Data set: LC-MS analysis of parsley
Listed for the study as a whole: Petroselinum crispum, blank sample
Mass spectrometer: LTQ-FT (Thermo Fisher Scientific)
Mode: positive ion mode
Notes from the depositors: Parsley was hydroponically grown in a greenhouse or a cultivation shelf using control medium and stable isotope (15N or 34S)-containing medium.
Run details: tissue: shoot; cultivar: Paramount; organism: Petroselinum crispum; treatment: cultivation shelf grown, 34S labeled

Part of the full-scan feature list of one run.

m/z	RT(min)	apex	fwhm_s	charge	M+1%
261.221	80.68	2.7e4	19	-	-
843.095	80.68	2.4e4	19	-	-
469.315	80.84	3.3e4	21	-	-
637.376	80.88	2.3e4	19	-	-
397.217	80.88	2.1e4	182	-	-
672.415	80.92	1.2e5	19	1	34
677.371	80.92	5.6e4	19	-	-
693.343	80.92	5.3e4	24	1	37
493.337	80.92	4.2e4	22	-	-
331.284	80.98	2.7e4	19	-	-
750.206	81.11	2.0e4	48	-	-
1039.671	81.48	1.3e5	19	1	55
598.316	81.57	8.8e4	24	-	-
184.073	81.57	5.5e4	28	-	-
832.623	81.66	1.5e5	28	-	-
562.954	81.66	4.1e4	62	-	-
612.646	81.66	3.6e4	72	-	-
962.243	81.66	3.4e4	72	-	-
959.673	81.66	3.2e4	41	-	-
651.155	81.73	1.4e5	55	1	35
341.250	81.73	1.1e5	67	1	21
614.322	81.73	7.0e4	52	-	-
324.207	81.73	5.8e4	49	-	-
359.261	81.73	4.4e4	47	-	-
747.515	81.73	4.2e4	134	-	-
516.971	81.73	4.1e4	68	-	-
673.221	81.73	3.7e4	32	-	-
565.156	81.73	3.2e4	44	-	-
481.135	81.73	2.9e4	33	-	-
573.488	81.73	2.5e4	151	-	-
204.102	81.80	1.6e5	33	-	-
343.266	81.80	7.8e4	33	-	-
517.716	81.80	4.7e4	56	-	-
345.281	81.80	3.3e4	44	-	-
748.637	81.80	3.2e4	56	-	-
561.193	81.80	3.1e4	75	-	-
677.028	81.80	3.1e4	67	-	-
639.551	81.80	2.7e4	17	-	-
518.838	81.80	2.7e4	44	-	-
325.256	81.80	2.5e4	39	-	-
653.532	81.80	2.4e4	33	-	-
563.835	81.80	2.0e4	72	-	-
786.424	81.87	8.8e4	70	1	47
515.321	81.87	7.4e4	24	-	-
353.268	81.87	5.4e4	22	-	-
747.085	81.87	3.7e4	100	-	-
617.416	81.87	3.3e4	24	-	-
681.168	81.87	3.2e4	58	-	-
368.598	81.87	2.9e4	54	-	-
532.350	81.87	2.2e4	33	-	-
633.415	81.94	1.1e5	24	1	53
323.127	81.94	7.8e4	20	-	-
491.352	81.94	7.4e4	20	-	-
454.292	81.94	5.7e4	30	-	-
745.501	81.94	5.7e4	170	-	-
600.412	81.94	3.9e4	39	-	-
649.410	81.94	2.0e4	21	-	-
482.324	82.21	1.6e5	31	1	22
246.185	82.21	7.2e4	31	-	-
271.096	82.53	1.4e5	29	1	16
203.034	82.53	8.6e4	29	-	-
244.060	82.53	3.3e4	20	-	-
887.488	82.59	1.1e5	29	1	57
1120.602	82.59	3.7e4	60	-	-
882.536	82.66	1.7e5	29	1	61
919.429	82.66	1.5e5	25	1	52
858.400	82.66	1.3e5	20	-	-
269.211	82.66	8.6e4	29	-	-
843.436	82.66	7.5e4	29	-	-
863.403	82.66	6.3e4	20	-	-
562.072	82.66	3.2e4	92	-	-
206.081	82.66	2.8e4	25	-	-
767.448	82.73	2.0e5	25	1	45
411.193	82.73	1.3e5	25	-	-
371.221	82.73	1.3e5	25	-	-
798.379	82.73	9.0e4	20	-	-
353.211	82.73	9.0e4	29	-	-
799.381	82.73	7.8e4	16	-	-
835.359	82.73	7.8e4	20	1	56
390.263	82.73	7.6e4	25	-	-
827.469	82.73	7.3e4	29	1	54
257.154	82.73	6.5e4	21	-	-
372.226	82.73	5.9e4	25	-	-
205.158	82.73	5.8e4	25	-	-
393.204	82.73	5.7e4	25	1	42
762.490	82.73	5.6e4	13	-	-
387.217	82.73	5.5e4	21	-	-
369.206	82.73	5.5e4	25	-	-
750.203	82.73	4.4e4	35	-	-
681.492	82.73	4.4e4	16	-	-
519.212	82.73	4.0e4	175	-	-
443.182	82.73	3.6e4	17	-	-
667.511	82.73	3.4e4	16	-	-
337.216	82.73	3.3e4	29	-	-
392.211	82.73	3.2e4	16	-	-
560.322	82.73	3.0e4	150	-	-
748.645	82.73	3.0e4	68	-	-
427.155	82.73	2.7e4	16	-	-
600.414	82.73	2.1e4	45	-	-
964.829	82.80	4.5e4	98	-	-
